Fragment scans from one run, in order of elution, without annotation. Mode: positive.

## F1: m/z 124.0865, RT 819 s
[
[124.087]=1000
[83.062]=21
]

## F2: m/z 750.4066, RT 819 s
[
[709.381]=1000
[710.384]=439
[711.382]=420
[693.350]=150
[712.380]=130
[695.355]=81
[694.355]=61
[677.313]=36
[219.093]=31
[487.177]=31
[331.143]=30
[471.153]=27
[431.121]=26
[696.352]=26
]

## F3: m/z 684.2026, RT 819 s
[
[684.202]=1000
[429.090]=408
[359.027]=391
[355.069]=351
[167.055]=274
[225.046]=272
[299.062]=169
[285.011]=160
[240.101]=146
[361.029]=143
[431.087]=138
[356.064]=126
[239.095]=115
[360.045]=107
]

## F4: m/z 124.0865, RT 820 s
[
[124.087]=1000
[84.044]=22
]

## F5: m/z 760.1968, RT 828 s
[
[371.098]=1000
[299.059]=723
[760.199]=678
[225.041]=673
[223.062]=414
[355.069]=388
[372.100]=317
[300.059]=309
[283.030]=236
[356.065]=232
[285.002]=198
[297.081]=189
[373.097]=178
[359.028]=174
]

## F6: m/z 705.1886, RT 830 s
[
[705.192]=1000
[447.124]=138
[372.099]=125
[371.101]=121
[373.096]=108
[357.069]=96
[445.109]=72
[225.042]=60
[287.012]=59
[446.119]=59
[299.057]=58
[448.121]=58
[301.066]=57
[356.066]=57
]

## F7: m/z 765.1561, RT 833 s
[
[765.154]=1000
[373.099]=193
[223.065]=180
[299.061]=180
[356.070]=174
[371.107]=174
[285.005]=155
[355.065]=138
[762.193]=121
[300.062]=104
[286.002]=98
[229.021]=74
[761.196]=74
[301.058]=72
]

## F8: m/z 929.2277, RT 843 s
[
[929.226]=1000
[371.103]=105
[356.075]=104
[297.082]=91
[372.098]=80
[299.061]=77
[359.026]=77
[285.008]=67
[223.065]=65
[225.044]=65
[447.124]=65
[355.072]=60
[167.057]=60
[357.061]=54
]

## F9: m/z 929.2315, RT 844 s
[
[929.230]=1000
[371.104]=209
[372.101]=127
[299.066]=105
[373.098]=87
[445.124]=78
[300.062]=74
[285.013]=70
[447.124]=62
[355.073]=62
[429.087]=62
[223.061]=57
[359.029]=55
[446.128]=45
]

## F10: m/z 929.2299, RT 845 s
[
[929.229]=1000
[372.101]=148
[446.115]=138
[355.067]=103
[371.106]=101
[285.006]=85
[356.067]=85
[373.101]=85
[360.033]=71
[300.057]=66
[225.045]=63
[299.056]=63
[359.028]=56
[445.129]=55
]

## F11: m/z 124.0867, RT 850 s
[
[124.087]=1000
[123.964]=174
[123.090]=131
[124.039]=61
]

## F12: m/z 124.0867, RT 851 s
[
[124.086]=1000
[84.046]=16
]

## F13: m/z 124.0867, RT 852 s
[
[124.087]=1000
[123.963]=175
[124.036]=106
[123.095]=98
[122.969]=32
]

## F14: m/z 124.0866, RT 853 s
[
[124.087]=1000
[107.060]=21
]

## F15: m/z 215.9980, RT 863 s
[
[173.987]=1000
[87.976]=600
[215.997]=365
[80.949]=191
[90.977]=161
[174.992]=108
[168.040]=75
[137.095]=62
[129.036]=56
[174.956]=48
[107.968]=46
[148.936]=32
]

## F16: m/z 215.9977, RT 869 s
[
[173.987]=1000
[87.977]=338
[215.997]=175
[80.949]=99
[200.117]=79
[90.969]=61
[118.972]=44
[172.062]=41
]

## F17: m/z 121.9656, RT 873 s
[
[121.965]=1000
[121.919]=34
[121.077]=30
[122.095]=25
[121.934]=18
]

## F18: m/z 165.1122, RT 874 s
[
[165.111]=1000
[124.086]=255
[125.088]=205
[123.966]=108
[148.090]=108
[133.959]=97
[150.084]=94
]

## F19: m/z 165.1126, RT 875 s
[
[165.111]=1000
[124.099]=111
[151.081]=96
[125.083]=76
[107.049]=73
[140.984]=67
[123.963]=61
[148.088]=51
[150.987]=41
]

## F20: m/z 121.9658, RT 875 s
[
[121.966]=1000
[122.100]=52
[121.075]=10
[121.943]=10
]

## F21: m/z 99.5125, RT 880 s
[
[97.009]=1000
[88.006]=384
[79.001]=100
[89.002]=89
[83.999]=60
[93.000]=53
[91.007]=47
[98.009]=42
]

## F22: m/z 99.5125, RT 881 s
[
[97.010]=1000
[88.004]=254
[79.004]=73
[98.006]=73
[96.942]=44
]

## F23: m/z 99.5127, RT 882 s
[
[97.009]=1000
[88.005]=182
[98.008]=132
[79.002]=92
[87.004]=77
[89.002]=74
]

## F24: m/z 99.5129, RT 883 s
[
[87.005]=1000
[97.010]=544
[88.005]=441
[96.011]=373
[97.031]=328
[98.008]=245
[90.946]=216
[89.002]=108
]

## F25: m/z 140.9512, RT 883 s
[
[140.950]=1000
[128.938]=106
[116.982]=95
[130.967]=84
[115.963]=62
[118.964]=52
[128.961]=52
[99.066]=49
[98.889]=46
[111.938]=41
[136.952]=33
]

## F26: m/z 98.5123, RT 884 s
[
[87.004]=1000
[96.009]=679
[95.014]=168
[86.007]=147
[88.007]=74
[97.011]=62
]

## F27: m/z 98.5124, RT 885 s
[
[96.009]=1000
[87.005]=813
[86.006]=290
[88.005]=197
[78.002]=190
[97.011]=100
[92.004]=90
[90.950]=68
[88.957]=55
[92.954]=55
]

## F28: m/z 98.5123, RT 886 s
[
[87.005]=1000
[96.009]=508
[82.997]=70
[89.001]=67
[86.013]=59
[90.009]=56
[90.948]=52
[88.000]=50
[95.011]=49
[97.008]=40
[95.957]=34
[85.945]=29
[88.024]=25
]

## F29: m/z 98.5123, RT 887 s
[
[87.006]=1000
[96.010]=721
[88.027]=182
[74.936]=76
[89.975]=76
[77.999]=66
[86.006]=63
[90.948]=45
[96.122]=34
]

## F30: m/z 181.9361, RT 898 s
[
[159.970]=1000
[113.964]=414
[97.970]=350
[130.970]=222
[142.966]=153
[161.896]=123
[108.959]=118
[114.967]=113
[141.958]=113
[100.944]=103
[117.943]=103
[90.949]=99
[133.947]=99
[96.973]=89
]

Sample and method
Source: Citrus sinensis
Mass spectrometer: maXis 4G
Extract: ethanol (100%)
Material: leaf
Dataset: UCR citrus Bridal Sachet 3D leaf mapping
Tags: citrus, orange, HLB, greening, leaf
Accession: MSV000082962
